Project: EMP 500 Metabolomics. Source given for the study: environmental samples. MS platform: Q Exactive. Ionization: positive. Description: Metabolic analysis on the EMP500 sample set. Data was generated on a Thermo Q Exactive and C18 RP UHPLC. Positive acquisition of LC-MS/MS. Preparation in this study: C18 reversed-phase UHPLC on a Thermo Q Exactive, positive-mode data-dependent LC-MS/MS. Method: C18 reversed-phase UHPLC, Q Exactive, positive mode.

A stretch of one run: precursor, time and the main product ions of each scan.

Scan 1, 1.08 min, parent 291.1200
90.9477	11
116.9634	100
130.9790	18
134.9739	70
148.9898	11
151.9767	15
160.9896	10
165.9924	23
172.0182	39
173.0262	25
177.0527	17
191.0365	73
195.0633	33
196.0649	13
197.0603	11
234.0549	21
259.1149	21
273.0936	16

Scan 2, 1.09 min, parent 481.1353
149.0210	4
230.9937	5
237.1098	94
238.1131	5
249.0046	5
255.1204	100
256.1245	5
463.1242	15

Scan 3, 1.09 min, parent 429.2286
175.0643	10
193.0302	15
193.0748	10
211.0409	100
229.0514	29
233.1067	5
275.1527	8
293.1629	6
311.1290	79

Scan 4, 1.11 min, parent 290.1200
90.9477	18
116.9633	48
120.9902	19
130.9790	22
134.9739	38
139.0006	17
146.0024	17
147.9817	21
151.9766	36
165.9923	51
172.0181	97
177.0527	34
191.0365	37
195.0633	73
208.0588	17
228.0809	26
234.0549	60
259.1150	100

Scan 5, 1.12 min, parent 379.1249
123.0232	7
141.0886	40
149.0390	17
178.9472	14
196.9576	10
204.9629	54
222.9736	23
243.0150	5
261.0248	77
262.0269	7
279.0356	100
280.0369	8

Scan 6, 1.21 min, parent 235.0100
122.0577	30
125.0026	5
136.0733	36
141.0886	100
160.9381	4
161.0023	9
179.0135	7
199.0348	9
217.0457	11
235.0114	26

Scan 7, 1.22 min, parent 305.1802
86.9927	4
105.0033	13
113.0082	8
131.0190	44
149.0296	8
169.0710	8
187.0815	100
188.0833	6
205.0922	97
206.0939	6

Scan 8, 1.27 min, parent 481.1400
237.1101	35
253.1047	5
255.1205	100
256.1245	5
463.1239	10

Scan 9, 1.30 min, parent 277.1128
103.0239	9
117.0398	6
161.0659	33
179.0765	7
187.0814	9
205.0921	28
231.1078	100
232.1096	12
259.1150	45

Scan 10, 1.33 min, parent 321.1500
84.9598	5
146.9965	4
203.0590	25
221.0698	23
303.1409	100
304.1441	6
321.1518	59

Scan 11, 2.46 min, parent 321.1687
57.0340	26
67.0546	19
79.0544	35
81.0701	33
85.0285	25
91.0544	26
93.0699	30
95.0492	35
99.0441	49
105.0699	32
107.0492	38
109.0649	55
117.0699	18
121.0648	32
133.0648	27
135.0804	19
147.0805	22
321.1647	100

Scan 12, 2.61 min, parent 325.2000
57.0340	78
67.0546	63
79.0544	60
81.0700	53
91.0542	60
93.0699	46
95.0491	75
97.1012	69
105.0699	74
107.0856	51
109.0648	66
109.1012	73
119.0855	83
125.0961	63
147.0804	77
159.0804	45
289.1792	100
325.1979	96

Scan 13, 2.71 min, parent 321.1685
57.0339	31
79.0544	24
81.0700	29
91.0542	28
93.0699	33
95.0491	25
105.0699	26
107.0492	31
109.0648	41
117.0698	17
121.0648	31
133.0647	27
135.0803	26
137.0597	53
147.0804	17
161.0961	33
303.1568	17
321.1669	100

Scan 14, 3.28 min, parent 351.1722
79.0545	67
81.0701	90
87.0441	73
91.0541	78
93.0699	86
105.0698	65
109.0648	72
109.1012	89
117.0699	100
119.0856	74
129.0699	88
131.0857	95
143.0856	69
169.1012	86
171.1169	64
195.1167	96
231.1377	67
297.1839	74

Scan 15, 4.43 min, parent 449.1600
91.0541	11
126.0219	9
148.1063	5
189.0411	7
201.8639	5
225.1459	6
381.0831	11
383.0960	34
385.1134	11
401.1079	5
403.1246	100
404.1250	8
408.1276	9
420.1357	7
421.1351	87
426.1408	66
430.6834	5
444.1508	22

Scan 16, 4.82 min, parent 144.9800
59.0609	4
62.9295	17
85.0397	15
97.0284	5
99.0441	4
103.9555	10
121.9662	100
144.9823	6

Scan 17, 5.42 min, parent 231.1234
58.0655	1
82.0653	1
84.0447	1
107.0603	4
121.9727	1
126.0549	2
148.0867	15
149.0711	10
150.0666	2
153.8713	1
165.9623	1
169.8796	1
189.1138	16
190.0973	9
195.0638	1
206.9299	1
213.1113	2
231.1220	100

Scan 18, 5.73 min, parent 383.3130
80.9479	100
82.9452	6
89.0600	6
383.3166	98

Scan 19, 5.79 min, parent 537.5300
80.9480	15
281.2946	26
282.2781	100
283.2820	8
299.3053	27

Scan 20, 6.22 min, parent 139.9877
57.9352	12
80.9479	5
98.9612	8
100.0755	6
116.9718	100
139.9878	16

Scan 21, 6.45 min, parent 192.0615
100.0243	12
105.0033	5
110.0086	11
128.0192	100
129.0201	7
146.0297	16
151.0351	6

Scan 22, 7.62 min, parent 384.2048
60.0022	4
80.9480	100
82.9449	24
90.9766	20
101.0709	21
112.9299	6
197.2089	5
198.8615	10
216.9239	7
268.9782	6
384.2045	56

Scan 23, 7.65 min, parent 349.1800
80.9480	13
82.9451	10
90.9765	2
96.9218	2
112.9378	1
140.9033	2
147.0139	1
162.9981	2
294.0150	1
349.1834	100

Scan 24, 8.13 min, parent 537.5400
80.9480	16
90.9767	6
216.9223	7
281.2942	31
282.2781	100
283.2814	9
299.3049	19

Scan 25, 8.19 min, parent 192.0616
100.0243	12
105.0033	5
110.0086	10
128.0192	100
129.0202	6
146.0297	17
150.1024	7
151.0353	6
153.0084	6
